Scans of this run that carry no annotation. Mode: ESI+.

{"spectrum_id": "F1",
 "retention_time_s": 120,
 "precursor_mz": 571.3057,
 "MZ": [230.113, 215.139, 227.102, 243.133, 199.107, 213.087, 187.107, 231.115, 197.129, 217.134, 331.162, 329.179, 340.185, 225.123, 133.060, 217.081, 216.143, 454.226, 234.109, 245.127, 428.212, 268.091, 244.132, 120.079, 229.149, 228.106, 129.101, 228.132],
 "int": [1000, 435, 339, 284, 183, 133, 107, 106, 105, 100, 97, 97, 76, 75, 68, 67, 67, 64, 62, 62, 61, 58, 55, 55, 48, 46, 43, 42]}

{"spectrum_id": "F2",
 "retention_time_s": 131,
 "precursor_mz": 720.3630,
 "MZ": [428.213, 720.364, 605.300, 253.129, 331.159, 577.307, 429.217, 323.169, 235.118, 244.130, 267.114, 392.163, 623.318, 295.109, 215.139, 328.168, 450.235, 110.072, 606.299, 226.119, 129.101, 468.246, 217.081, 718.359, 393.170, 187.109, 314.134, 300.127],
 "int": [1000, 499, 207, 198, 192, 161, 132, 113, 103, 103, 100, 100, 98, 93, 93, 92, 89, 85, 85, 79, 71, 64, 60, 57, 56, 54, 54, 53]}

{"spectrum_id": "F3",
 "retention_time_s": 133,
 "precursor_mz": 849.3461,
 "MZ": [229.154, 849.343, 245.077, 475.163, 262.102, 588.249, 346.123, 230.156, 358.158, 457.158, 231.101, 203.101, 717.308, 716.308, 847.285, 486.214, 244.090, 474.190, 589.253, 120.084, 242.147, 375.183, 243.134, 328.113, 698.291, 560.254, 230.113, 244.130],
 "int": [1000, 398, 381, 323, 285, 220, 213, 199, 188, 176, 146, 137, 129, 118, 115, 112, 112, 108, 100, 95, 93, 90, 83, 79, 79, 78, 77, 76]}

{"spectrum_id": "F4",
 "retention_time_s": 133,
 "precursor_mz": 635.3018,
 "MZ": [341.181, 244.129, 244.165, 392.162, 215.138, 328.164, 181.097, 342.182, 136.076, 245.094, 571.323, 147.076, 393.169, 245.127, 267.114, 130.049, 329.169, 292.129, 245.169, 391.234, 300.136, 209.091, 116.070, 374.153, 295.109, 310.156, 217.099, 199.106],
 "int": [1000, 612, 350, 247, 245, 241, 223, 204, 200, 200, 182, 139, 113, 107, 103, 92, 92, 90, 90, 88, 88, 83, 82, 82, 77, 76, 74, 74]}

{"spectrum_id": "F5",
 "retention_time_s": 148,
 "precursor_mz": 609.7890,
 "MZ": [215.139, 244.166, 217.133, 488.287, 196.061, 216.142, 277.084, 245.168, 195.077, 259.076, 213.086, 167.081, 338.136, 129.102, 169.134, 226.155, 147.112, 229.118, 110.070, 391.235, 241.080, 245.129, 181.098, 489.288, 244.128, 102.055, 185.091, 278.088],
 "int": [1000, 317, 144, 127, 123, 111, 109, 63, 61, 60, 57, 54, 48, 45, 44, 44, 42, 40, 39, 37, 36, 35, 34, 33, 32, 30, 28, 28]}

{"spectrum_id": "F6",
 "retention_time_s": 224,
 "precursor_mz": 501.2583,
 "MZ": [230.114, 155.082, 213.087, 183.149, 337.224, 136.076, 233.128, 261.124, 217.133, 245.127, 120.081, 252.134, 204.139, 133.061, 365.216, 240.170, 231.114, 301.192, 399.203, 173.129, 269.159, 211.141, 127.086, 302.148, 338.225, 329.187, 390.180, 408.193],
 "int": [1000, 382, 348, 310, 270, 220, 213, 203, 194, 164, 133, 131, 123, 112, 109, 109, 108, 102, 89, 76, 71, 69, 67, 66, 65, 55, 55, 53]}

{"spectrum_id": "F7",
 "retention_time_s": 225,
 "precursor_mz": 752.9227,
 "MZ": [215.140, 340.162, 453.246, 226.119, 653.361, 229.154, 638.351, 216.142, 425.249, 316.186, 244.129, 635.350, 654.361, 230.114, 540.278, 636.341, 409.243, 454.246, 537.304, 341.165, 326.208, 173.128, 639.353, 620.337, 198.124, 357.188, 522.270, 308.195],
 "int": [1000, 393, 305, 280, 219, 196, 190, 151, 129, 114, 114, 96, 95, 93, 86, 84, 83, 82, 82, 80, 78, 76, 73, 70, 69, 66, 65, 63]}

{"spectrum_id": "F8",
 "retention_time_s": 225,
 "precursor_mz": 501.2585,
 "MZ": [230.113, 155.082, 183.149, 213.088, 337.223, 136.077, 233.129, 217.133, 261.124, 245.128, 252.134, 120.082, 231.115, 240.170, 133.061, 229.154, 365.217, 215.138, 408.192, 301.191, 340.161, 204.140, 302.150, 226.118, 399.201, 173.127, 127.086, 338.223],
 "int": [1000, 437, 405, 309, 303, 265, 249, 206, 197, 187, 184, 165, 136, 136, 125, 109, 109, 99, 85, 82, 79, 74, 68, 66, 63, 61, 58, 57]}

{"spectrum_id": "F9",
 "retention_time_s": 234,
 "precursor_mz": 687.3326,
 "MZ": [229.155, 217.082, 212.103, 685.365, 251.150, 282.087, 223.155, 167.081, 440.247, 183.149, 230.156, 534.219, 211.144, 309.144, 439.287, 189.087, 110.071, 215.139, 461.286, 288.117, 120.081, 647.306, 185.093, 254.092, 184.108, 516.207, 86.096, 244.130],
 "int": [1000, 196, 177, 151, 151, 139, 134, 125, 118, 117, 111, 109, 81, 81, 79, 76, 64, 64, 61, 55, 54, 53, 49, 47, 45, 43, 40, 38]}

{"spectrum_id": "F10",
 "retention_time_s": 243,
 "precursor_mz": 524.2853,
 "MZ": [215.138, 310.154, 282.160, 169.076, 225.138, 181.096, 395.227, 411.200, 266.127, 155.060, 130.066, 311.158, 197.070, 524.283, 216.141, 283.162, 226.144, 412.202, 170.079, 294.124, 396.230, 229.153, 255.132, 349.221, 250.154, 169.133, 278.149, 142.065],
 "int": [1000, 967, 832, 710, 629, 564, 477, 438, 427, 285, 221, 205, 179, 160, 158, 154, 140, 139, 126, 112, 110, 99, 99, 82, 74, 67, 64, 63]}

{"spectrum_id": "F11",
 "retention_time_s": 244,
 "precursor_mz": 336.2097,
 "MZ": [120.081, 171.149, 217.133, 199.145, 126.055, 98.061, 195.112, 167.118, 103.054, 169.132, 182.118, 86.097, 197.129, 132.101, 121.084, 279.170, 294.182, 296.195, 245.128, 172.151, 218.138, 135.108, 196.117, 174.128, 99.063, 93.071, 151.121, 314.183],
 "int": [1000, 448, 197, 176, 168, 165, 158, 125, 107, 96, 87, 83, 73, 70, 67, 59, 45, 39, 38, 34, 32, 30, 23, 19, 18, 18, 17, 17]}

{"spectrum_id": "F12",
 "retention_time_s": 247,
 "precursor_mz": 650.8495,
 "MZ": [230.113, 201.123, 337.221, 183.149, 365.217, 173.128, 300.191, 245.127, 229.155, 217.133, 211.145, 155.082, 136.076, 252.134, 213.087, 197.129, 594.327, 133.061, 231.117, 609.338, 244.127, 240.171, 202.124, 235.143, 120.081, 399.200, 261.123, 310.214],
 "int": [1000, 373, 371, 292, 263, 259, 246, 173, 154, 146, 138, 128, 122, 114, 109, 107, 104, 99, 93, 87, 87, 76, 74, 73, 73, 73, 71, 68]}

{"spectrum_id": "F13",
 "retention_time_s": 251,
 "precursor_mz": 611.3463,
 "MZ": [245.114, 197.128, 296.196, 342.181, 169.133, 583.321, 455.265, 246.116, 395.264, 120.081, 492.318, 427.269, 217.133, 209.092, 472.289, 355.160, 195.113, 584.324, 358.211, 227.102, 297.198, 555.327, 198.131, 229.153, 181.097, 456.267, 295.185, 343.185],
 "int": [1000, 338, 272, 225, 171, 170, 164, 143, 141, 98, 96, 89, 84, 79, 68, 63, 55, 54, 49, 46, 46, 46, 44, 42, 42, 40, 39, 39]}

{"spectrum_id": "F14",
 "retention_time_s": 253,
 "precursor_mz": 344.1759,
 "MZ": [130.064, 110.072, 131.069, 84.081, 132.081, 129.102, 156.079, 266.167, 120.082, 175.101, 244.167, 248.151, 147.115, 176.118, 215.118, 341.181, 155.096, 151.086, 295.171, 170.064, 185.071, 198.093, 196.063, 167.058, 235.129, 86.097, 213.065, 217.134],
 "int": [1000, 440, 152, 138, 116, 97, 91, 88, 83, 82, 76, 75, 69, 63, 62, 60, 53, 53, 52, 52, 51, 51, 51, 49, 49, 48, 47, 46]}

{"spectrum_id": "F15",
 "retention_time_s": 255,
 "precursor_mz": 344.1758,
 "MZ": [130.065, 110.072, 132.081, 131.068, 215.117, 198.091, 120.080, 217.131, 129.102, 341.180, 103.055, 181.096, 111.075, 170.098, 147.111, 244.166, 93.045, 156.079, 172.075, 155.095, 227.116, 240.125, 111.091, 161.106, 266.158, 175.105, 84.084, 118.066],
 "int": [1000, 283, 126, 97, 82, 60, 58, 49, 46, 41, 39, 38, 36, 36, 36, 34, 34, 34, 33, 32, 31, 30, 30, 27, 26, 24, 24, 23]}

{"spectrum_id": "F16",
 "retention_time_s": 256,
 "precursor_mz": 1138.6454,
 "MZ": [1138.644, 940.509, 583.323, 781.460, 827.428, 941.514, 782.461, 584.326, 342.180, 326.206, 455.265, 942.513, 828.429, 894.548, 229.152, 472.291, 486.259, 682.387, 360.189, 230.115, 468.244, 245.110, 358.197, 926.500, 895.540, 344.178, 244.127, 314.180],
 "int": [1000, 868, 603, 600, 394, 383, 333, 261, 229, 222, 220, 213, 196, 172, 156, 154, 151, 146, 139, 126, 120, 120, 119, 110, 102, 101, 92, 92]}

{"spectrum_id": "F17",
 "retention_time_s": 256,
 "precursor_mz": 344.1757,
 "MZ": [130.065, 110.071, 132.081, 84.082, 244.167, 129.103, 131.070, 111.072, 147.114, 240.127, 120.082, 266.156, 181.100, 245.166, 249.136, 156.079, 215.120, 93.046, 277.151, 176.114, 179.118, 155.091, 213.127, 178.129, 116.072, 201.133, 211.100, 288.150],
 "int": [1000, 644, 246, 173, 152, 136, 120, 105, 101, 96, 95, 95, 80, 71, 60, 58, 56, 55, 54, 54, 54, 52, 52, 51, 49, 49, 49, 48]}

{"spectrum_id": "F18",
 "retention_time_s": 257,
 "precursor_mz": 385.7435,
 "MZ": [199.144, 171.149, 120.081, 217.133, 197.128, 169.134, 298.211, 195.113, 126.055, 296.196, 280.202, 167.118, 245.128, 172.152, 279.170, 132.102, 200.147, 98.060, 86.097, 342.181, 294.180, 324.192, 121.084, 184.139, 103.055, 314.185, 218.138, 376.221],
 "int": [1000, 754, 715, 298, 295, 217, 185, 178, 140, 136, 123, 107, 105, 102, 98, 92, 85, 85, 84, 84, 78, 67, 65, 59, 57, 51, 51, 44]}

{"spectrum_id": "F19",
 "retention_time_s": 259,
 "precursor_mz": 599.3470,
 "MZ": [473.276, 197.129, 230.114, 296.196, 247.119, 217.133, 376.223, 169.134, 245.129, 183.150, 474.278, 120.081, 279.170, 275.112, 211.144, 119.081, 298.176, 331.160, 342.181, 395.263, 397.245, 360.191, 195.113, 195.076, 202.119, 263.139, 126.054, 213.088],
 "int": [1000, 505, 496, 397, 388, 386, 319, 303, 302, 278, 275, 264, 205, 193, 179, 176, 158, 156, 144, 137, 125, 119, 115, 106, 96, 87, 87, 83]}

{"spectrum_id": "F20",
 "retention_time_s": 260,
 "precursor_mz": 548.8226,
 "MZ": [197.128, 473.275, 296.196, 169.133, 217.134, 120.081, 376.223, 140.071, 279.170, 212.103, 245.129, 395.265, 525.301, 185.093, 230.113, 474.278, 409.208, 184.108, 202.118, 507.291, 342.182, 508.282, 426.233, 408.223, 297.199, 310.140, 195.113, 381.212],
 "int": [1000, 907, 764, 729, 578, 460, 436, 424, 400, 349, 348, 334, 292, 274, 265, 260, 252, 224, 221, 218, 201, 187, 183, 180, 165, 163, 154, 149]}

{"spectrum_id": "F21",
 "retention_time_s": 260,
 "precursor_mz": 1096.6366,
 "MZ": [473.276, 474.279, 1096.639, 624.370, 525.302, 606.359, 625.373, 395.264, 296.196, 572.343, 475.281, 508.276, 607.355, 197.127, 409.208, 507.292, 230.114, 376.222, 426.235, 526.304, 169.133, 867.530, 721.423, 596.374, 573.347, 497.307, 509.282, 396.266],
 "int": [1000, 267, 230, 220, 97, 91, 72, 70, 68, 62, 44, 43, 43, 39, 36, 35, 35, 32, 31, 25, 23, 23, 23, 22, 21, 20, 18, 18]}

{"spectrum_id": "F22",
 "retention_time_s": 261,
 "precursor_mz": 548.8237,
 "MZ": [197.129, 169.134, 296.196, 473.275, 217.133, 120.081, 376.223, 140.071, 212.103, 230.113, 279.170, 525.302, 184.108, 185.092, 395.264, 245.128, 202.119, 409.210, 474.278, 507.292, 342.181, 508.281, 381.213, 195.113, 426.234, 310.139, 408.222, 360.190],
 "int": [1000, 828, 777, 773, 499, 412, 406, 399, 327, 319, 312, 285, 276, 263, 256, 253, 236, 207, 204, 196, 177, 167, 163, 161, 153, 139, 134, 132]}

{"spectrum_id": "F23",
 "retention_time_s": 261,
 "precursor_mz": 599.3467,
 "MZ": [247.119, 473.275, 230.113, 197.128, 183.149, 245.134, 275.113, 296.197, 211.144, 217.133, 169.133, 376.222, 279.170, 474.279, 120.081, 331.161, 119.083, 326.206, 360.191, 298.174, 229.154, 397.245, 372.167, 231.115, 126.055, 395.263, 342.178, 248.121],
 "int": [1000, 976, 782, 675, 628, 551, 480, 477, 442, 404, 398, 365, 338, 323, 290, 244, 201, 200, 189, 171, 168, 161, 142, 135, 133, 133, 129, 128]}

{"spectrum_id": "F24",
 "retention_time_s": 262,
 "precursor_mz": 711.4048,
 "MZ": [344.182, 227.103, 199.107, 397.243, 229.117, 298.175, 496.312, 583.323, 229.153, 245.128, 345.183, 455.266, 326.167, 342.179, 296.197, 230.115, 584.323, 398.244, 497.315, 244.129, 326.205, 169.133, 197.127, 120.081, 472.290, 217.135, 247.126, 280.166],
 "int": [1000, 516, 455, 318, 287, 271, 213, 200, 200, 176, 146, 142, 140, 138, 128, 123, 119, 108, 105, 99, 99, 98, 91, 86, 86, 85, 84, 82]}

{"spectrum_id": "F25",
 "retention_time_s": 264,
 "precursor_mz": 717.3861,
 "MZ": [245.114, 409.207, 169.133, 583.322, 310.139, 381.211, 508.275, 455.264, 342.179, 410.208, 197.129, 584.327, 292.126, 246.115, 217.135, 509.277, 229.155, 480.282, 120.081, 382.213, 456.269, 427.270, 555.328, 296.198, 101.070, 472.291, 607.341, 195.114],
 "int": [1000, 523, 439, 337, 300, 281, 278, 204, 196, 160, 152, 127, 122, 119, 116, 113, 112, 104, 98, 96, 96, 92, 92, 88, 76, 75, 69, 67]}

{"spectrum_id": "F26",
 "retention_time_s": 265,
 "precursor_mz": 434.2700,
 "MZ": [197.128, 296.196, 395.264, 169.134, 120.080, 184.139, 393.249, 294.180, 195.111, 367.268, 198.133, 217.134, 396.266, 297.198, 167.118, 132.102, 86.095, 342.180, 365.253, 394.253, 279.169, 126.055, 171.149, 295.185, 368.275, 170.138, 245.126, 98.060],
 "int": [1000, 796, 506, 496, 231, 195, 189, 153, 139, 133, 129, 114, 102, 98, 77, 64, 63, 59, 55, 49, 41, 39, 39, 38, 38, 37, 36, 34]}

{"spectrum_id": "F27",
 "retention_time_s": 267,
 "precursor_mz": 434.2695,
 "MZ": [197.128, 296.193, 169.133, 395.261, 110.069, 120.081, 245.128, 195.106, 229.157, 393.245, 198.132, 199.149, 342.184, 129.103, 217.128, 367.269, 268.135, 132.102, 240.125, 297.203, 228.139, 184.142, 185.091, 171.146, 131.070, 188.101, 186.131, 168.105],
 "int": [1000, 783, 733, 597, 417, 354, 338, 322, 322, 319, 299, 263, 255, 234, 234, 223, 221, 202, 201, 201, 190, 184, 183, 180, 179, 177, 174, 173]}

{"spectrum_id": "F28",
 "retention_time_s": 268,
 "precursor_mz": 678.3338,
 "MZ": [325.140, 211.144, 183.149, 353.134, 326.206, 326.142, 258.062, 354.137, 450.187, 229.155, 116.071, 212.147, 184.153, 327.208, 240.053, 563.269, 259.065, 535.272, 244.128, 263.136, 230.159, 129.102, 155.082, 215.140, 564.274, 230.114, 299.176, 451.192],
 "int": [1000, 705, 618, 556, 289, 224, 189, 181, 179, 163, 131, 102, 88, 82, 76, 62, 53, 48, 47, 46, 39, 38, 38, 35, 31, 30, 28, 28]}

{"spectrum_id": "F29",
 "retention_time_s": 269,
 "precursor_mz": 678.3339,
 "MZ": [325.140, 183.149, 211.143, 353.134, 326.207, 326.142, 229.153, 258.061, 354.135, 450.185, 240.052, 116.070, 212.146, 563.269, 184.152, 259.064, 327.208, 451.188, 245.126, 327.146, 564.271, 344.185, 195.112, 136.074, 328.214, 244.129, 199.148, 535.274],
 "int": [1000, 665, 531, 498, 286, 243, 215, 199, 139, 113, 87, 78, 77, 66, 66, 64, 53, 48, 45, 40, 34, 31, 30, 30, 29, 29, 28, 28]}

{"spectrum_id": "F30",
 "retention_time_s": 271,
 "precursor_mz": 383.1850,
 "MZ": [383.186, 339.159, 266.128, 222.100, 195.091, 130.065, 221.097, 267.134, 110.072, 356.170, 135.056, 340.165, 196.095, 185.075, 374.179, 353.172, 220.089, 169.075, 223.110, 259.120, 168.077, 341.167, 209.088, 210.103, 322.128, 194.080, 207.081, 91.053],
 "int": [1000, 329, 219, 178, 138, 123, 64, 56, 54, 51, 49, 47, 44, 34, 31, 31, 30, 30, 29, 29, 29, 28, 28, 26, 26, 24, 24, 24]}

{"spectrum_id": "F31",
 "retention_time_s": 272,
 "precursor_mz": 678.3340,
 "MZ": [325.140, 183.149, 211.144, 353.134, 326.206, 258.061, 326.142, 229.154, 354.138, 116.071, 240.051, 450.186, 212.148, 327.207, 184.152, 563.270, 337.143, 259.062, 451.190, 678.329, 327.144, 535.276, 221.095, 307.126, 564.274, 110.071, 244.128, 338.151],
 "int": [1000, 565, 562, 394, 208, 195, 164, 131, 99, 94, 88, 78, 62, 57, 54, 44, 37, 29, 20, 20, 19, 18, 17, 17, 16, 16, 16, 16]}

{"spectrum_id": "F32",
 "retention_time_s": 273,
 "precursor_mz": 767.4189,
 "MZ": [409.206, 344.181, 508.274, 583.321, 381.213, 169.134, 227.102, 310.139, 342.179, 410.209, 607.345, 199.108, 584.325, 455.263, 509.275, 197.127, 345.183, 245.125, 480.280, 229.118, 472.290, 292.129, 296.196, 555.326, 268.202, 456.269, 682.388, 473.285],
 "int": [1000, 886, 716, 627, 517, 474, 441, 354, 311, 295, 277, 274, 258, 248, 236, 225, 204, 199, 198, 192, 153, 149, 140, 125, 122, 121, 115, 104]}

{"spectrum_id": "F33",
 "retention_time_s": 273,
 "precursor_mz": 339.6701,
 "MZ": [222.102, 325.140, 185.070, 167.060, 223.104, 258.061, 213.065, 116.070, 296.101, 221.094, 195.054, 240.048, 231.122, 326.141, 205.073, 140.046, 257.082, 181.076, 182.083, 220.087, 324.098, 195.095, 108.060, 168.064, 178.064, 183.090, 224.108, 212.081],
 "int": [1000, 336, 297, 240, 199, 146, 137, 105, 91, 81, 77, 61, 60, 54, 48, 47, 41, 41, 38, 36, 30, 29, 29, 28, 28, 28, 27, 26]}

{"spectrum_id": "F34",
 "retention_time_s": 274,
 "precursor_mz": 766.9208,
 "MZ": [409.207, 344.181, 508.274, 169.133, 583.320, 381.212, 227.104, 310.139, 584.326, 199.107, 410.210, 455.264, 509.274, 342.179, 197.127, 245.126, 607.344, 480.280, 296.198, 345.184, 292.128, 120.080, 268.202, 229.118, 472.287, 382.216, 555.330, 217.134],
 "int": [1000, 887, 713, 666, 666, 556, 477, 430, 356, 284, 277, 272, 257, 256, 248, 244, 209, 185, 182, 179, 173, 170, 161, 156, 150, 150, 142, 137]}

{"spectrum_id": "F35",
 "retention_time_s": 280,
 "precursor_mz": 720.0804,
 "MZ": [473.272, 229.153, 197.127, 326.207, 226.117, 474.278, 453.245, 340.158, 376.220, 169.133, 365.214, 173.127, 195.111, 327.208, 183.148, 245.125, 120.083, 217.133, 425.243, 298.171, 638.348, 230.113, 296.194, 653.357, 230.157, 475.279, 279.169, 360.190],
 "int": [1000, 495, 468, 422, 361, 338, 336, 263, 252, 247, 235, 206, 206, 205, 193, 183, 176, 169, 169, 166, 162, 160, 160, 159, 157, 151, 149, 147]}

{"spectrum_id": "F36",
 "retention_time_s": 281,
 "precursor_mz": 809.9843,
 "MZ": [473.273, 474.280, 229.154, 376.223, 245.125, 217.132, 342.178, 120.080, 751.429, 244.130, 326.206, 365.219, 360.191, 279.167, 183.149, 308.197, 211.143, 638.345, 361.197, 344.179, 377.219, 475.277, 340.154, 424.746, 197.126, 639.346, 230.114, 496.259],
 "int": [1000, 272, 181, 178, 129, 118, 94, 93, 80, 80, 79, 79, 79, 65, 65, 64, 61, 56, 54, 51, 48, 44, 43, 39, 38, 38, 37, 37]}

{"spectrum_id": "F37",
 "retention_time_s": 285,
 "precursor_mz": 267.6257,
 "MZ": [167.060, 185.072, 130.065, 110.072, 140.050, 168.063, 213.065, 139.124, 166.057, 111.070, 84.079, 167.113, 262.133, 178.130, 117.060, 156.080, 144.080, 209.109, 133.065, 198.075, 103.055, 248.065, 83.074, 144.043, 120.078, 194.071, 93.050, 181.077],
 "int": [1000, 596, 397, 383, 229, 220, 164, 126, 118, 110, 104, 101, 101, 94, 90, 89, 87, 87, 83, 80, 78, 77, 76, 74, 73, 70, 68, 68]}

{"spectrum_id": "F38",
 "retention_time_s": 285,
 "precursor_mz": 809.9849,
 "MZ": [473.274, 229.153, 245.125, 474.277, 217.135, 360.194, 376.224, 342.172, 183.148, 195.112, 197.128, 126.055, 638.348, 230.155, 432.130, 244.129, 326.201, 110.076, 116.072, 344.189, 211.141, 279.170, 751.438, 308.195, 120.080, 733.426, 314.181, 215.138],
 "int": [1000, 235, 231, 218, 187, 180, 173, 113, 107, 97, 95, 90, 89, 86, 81, 79, 79, 79, 76, 75, 74, 74, 73, 73, 72, 72, 70, 70]}

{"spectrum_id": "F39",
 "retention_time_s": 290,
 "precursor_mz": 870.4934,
 "MZ": [473.275, 474.277, 299.158, 376.221, 398.226, 475.279, 342.180, 572.343, 360.190, 120.081, 300.163, 279.171, 200.090, 245.126, 195.112, 377.223, 217.131, 495.274, 399.229, 197.128, 455.266, 229.156, 573.341, 126.055, 343.185],
 "int": [1000, 307, 157, 87, 64, 60, 56, 45, 41, 37, 36, 35, 34, 33, 30, 28, 21, 17, 16, 16, 15, 13, 12, 11, 11]}

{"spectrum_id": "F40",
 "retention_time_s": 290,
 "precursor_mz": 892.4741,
 "MZ": [892.477, 473.270, 779.388, 780.385, 326.206, 474.274, 244.128, 792.455, 793.462, 229.154, 496.262, 344.186, 245.113, 377.229, 761.386, 263.145, 781.395, 280.170, 520.269, 594.322, 203.114, 475.279, 156.069, 230.115, 333.111, 337.139, 213.120, 383.233],
 "int": [1000, 83, 77, 49, 36, 27, 24, 21, 21, 21, 19, 17, 16, 15, 15, 15, 14, 13, 13, 13, 12, 12, 12, 12, 12, 11, 11, 11]}

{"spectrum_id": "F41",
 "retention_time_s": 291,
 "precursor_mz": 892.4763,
 "MZ": [892.475, 473.273, 779.394, 245.123, 229.153, 326.203, 230.113, 197.130, 183.143, 211.141, 780.399, 116.068, 244.125, 474.277, 218.130, 522.268, 495.257, 526.288, 120.079, 129.101, 147.076, 228.128, 792.460, 525.297, 169.135, 341.160, 398.194, 515.280],
 "int": [1000, 66, 60, 52, 48, 46, 43, 43, 42, 41, 41, 40, 39, 33, 31, 31, 30, 30, 28, 27, 27, 25, 25, 24, 24, 24, 23, 23]}

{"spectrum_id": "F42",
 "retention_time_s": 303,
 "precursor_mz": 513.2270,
 "MZ": [340.143, 130.065, 341.147, 513.226, 280.145, 131.068, 342.148, 120.080, 110.070, 380.181, 221.092, 174.088, 147.059, 339.157, 175.095, 223.086, 144.079, 275.122, 299.163, 213.086, 339.062, 340.195, 131.095, 391.220, 307.116, 112.081, 266.128, 337.143],
 "int": [1000, 665, 275, 221, 68, 59, 50, 35, 33, 33, 32, 30, 28, 27, 25, 25, 24, 23, 23, 23, 23, 23, 22, 22, 22, 22, 21, 21]}

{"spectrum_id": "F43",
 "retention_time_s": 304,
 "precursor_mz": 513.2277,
 "MZ": [340.144, 130.065, 341.147, 513.229, 339.158, 131.068, 337.145, 244.165, 342.147, 174.092, 129.106, 229.153, 110.069, 120.083, 213.083, 147.113, 156.077, 308.131, 221.092, 118.068, 244.136, 253.127, 488.269, 211.141, 374.163, 379.684, 213.118, 266.129],
 "int": [1000, 702, 221, 158, 132, 89, 50, 47, 47, 46, 44, 40, 39, 35, 35, 35, 32, 32, 31, 28, 28, 28, 27, 27, 27, 27, 26, 26]}

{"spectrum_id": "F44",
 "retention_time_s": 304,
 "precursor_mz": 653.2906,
 "MZ": [324.097, 296.102, 217.117, 298.152, 325.100, 129.103, 229.152, 116.069, 327.213, 326.205, 281.120, 297.102, 306.088, 213.062, 110.071, 218.125, 212.087, 437.176, 200.120, 326.107, 130.064, 299.156, 396.143, 280.146, 107.065, 211.142, 303.175, 144.045],
 "int": [1000, 583, 269, 158, 113, 93, 78, 78, 72, 71, 69, 63, 63, 61, 60, 56, 56, 55, 52, 48, 48, 48, 47, 46, 44, 43, 41, 40]}

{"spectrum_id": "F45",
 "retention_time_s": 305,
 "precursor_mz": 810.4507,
 "MZ": [473.272, 211.122, 376.223, 338.189, 136.075, 229.156, 474.277, 360.194, 475.269, 311.187, 326.207, 217.136, 120.082, 314.170, 279.166, 339.185, 342.239, 183.150, 116.071, 741.637, 310.193, 460.657, 659.316, 263.134, 239.069, 810.455, 337.145, 501.216],
 "int": [1000, 312, 288, 281, 251, 239, 205, 197, 175, 164, 160, 158, 151, 149, 143, 141, 125, 124, 122, 117, 114, 111, 109, 108, 102, 102, 97, 97]}

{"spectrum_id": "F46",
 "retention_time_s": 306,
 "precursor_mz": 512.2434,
 "MZ": [339.159, 130.065, 512.241, 340.160, 337.140, 266.131, 341.162, 298.118, 280.143, 131.068, 110.071, 245.116, 181.097, 244.165, 217.131, 237.054, 144.079, 342.149, 166.059, 270.122, 240.059, 130.086, 215.137, 222.096, 384.172, 183.156, 158.057, 101.066],
 "int": [1000, 620, 342, 195, 135, 94, 92, 84, 73, 65, 61, 48, 46, 46, 42, 41, 40, 40, 39, 38, 38, 37, 37, 37, 37, 36, 34, 33]}

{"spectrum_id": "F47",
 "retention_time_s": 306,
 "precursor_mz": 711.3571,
 "MZ": [183.149, 358.166, 211.143, 229.154, 386.160, 116.069, 340.174, 326.209, 280.138, 439.285, 263.137, 213.089, 217.124, 244.128, 313.161, 359.170, 199.115, 454.212, 110.068, 387.163, 201.119, 227.107, 120.080, 296.161, 709.413, 273.074, 353.148, 365.213],
 "int": [1000, 877, 682, 612, 499, 443, 302, 294, 292, 276, 270, 231, 231, 223, 221, 221, 213, 209, 203, 199, 197, 197, 195, 191, 191, 185, 179, 173]}

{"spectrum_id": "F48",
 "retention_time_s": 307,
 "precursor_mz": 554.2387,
 "MZ": [280.143, 281.146, 308.138, 264.113, 292.108, 213.066, 185.071, 244.129, 167.055, 195.055, 215.135, 293.116, 309.143, 360.193, 263.137, 167.082, 296.090, 147.075, 212.077, 130.051, 120.080, 265.117, 227.101, 283.149, 349.113, 200.140, 266.128, 187.078],
 "int": [1000, 439, 395, 391, 227, 172, 151, 128, 122, 88, 86, 69, 68, 65, 59, 57, 56, 51, 51, 50, 48, 48, 47, 46, 46, 43, 43, 42]}

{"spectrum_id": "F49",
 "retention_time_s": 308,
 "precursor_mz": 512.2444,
 "MZ": [130.064, 339.159, 245.121, 217.132, 110.071, 512.244, 340.161, 84.086, 338.148, 280.142, 86.094, 337.143, 340.153, 295.171, 129.104, 209.097, 120.083, 167.161, 195.056, 195.111, 136.074, 395.155, 248.133, 230.132, 509.242, 268.073, 455.280, 170.067],
 "int": [1000, 955, 770, 633, 605, 569, 441, 409, 384, 365, 350, 294, 271, 264, 262, 258, 256, 252, 250, 250, 245, 245, 241, 234, 232, 218, 218, 211]}

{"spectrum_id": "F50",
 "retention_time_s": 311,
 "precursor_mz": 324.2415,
 "MZ": [324.242, 151.120, 198.100, 268.177, 95.060, 81.044, 137.106, 160.019, 136.088, 139.127, 269.182, 280.145, 276.139, 169.086, 260.104, 126.993, 186.140, 110.076, 112.091, 203.049, 152.126, 284.304, 207.062, 167.084, 280.077, 322.110, 120.084, 243.987],
 "int": [1000, 262, 256, 213, 209, 165, 142, 140, 118, 107, 91, 91, 85, 82, 75, 74, 68, 67, 67, 67, 66, 66, 63, 63, 63, 63, 61, 61]}

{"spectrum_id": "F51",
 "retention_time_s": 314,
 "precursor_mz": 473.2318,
 "MZ": [130.065, 339.161, 131.071, 110.070, 473.236, 300.150, 129.102, 340.155, 144.080, 174.089, 222.098, 156.079, 314.138, 301.148, 389.116, 343.162, 86.100, 223.103, 332.219, 372.136, 342.129, 143.086, 175.099, 227.111, 116.068, 370.187, 179.160, 197.105],
 "int": [1000, 342, 340, 197, 168, 122, 120, 105, 96, 87, 83, 74, 73, 70, 69, 60, 58, 58, 56, 56, 55, 54, 54, 54, 53, 52, 50, 50]}

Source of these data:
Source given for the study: environmental samples
Acquired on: maXis
Preparation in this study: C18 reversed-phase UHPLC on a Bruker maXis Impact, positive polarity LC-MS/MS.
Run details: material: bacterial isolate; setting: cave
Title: Cave Bacteria Metabolic Profiling
Accession: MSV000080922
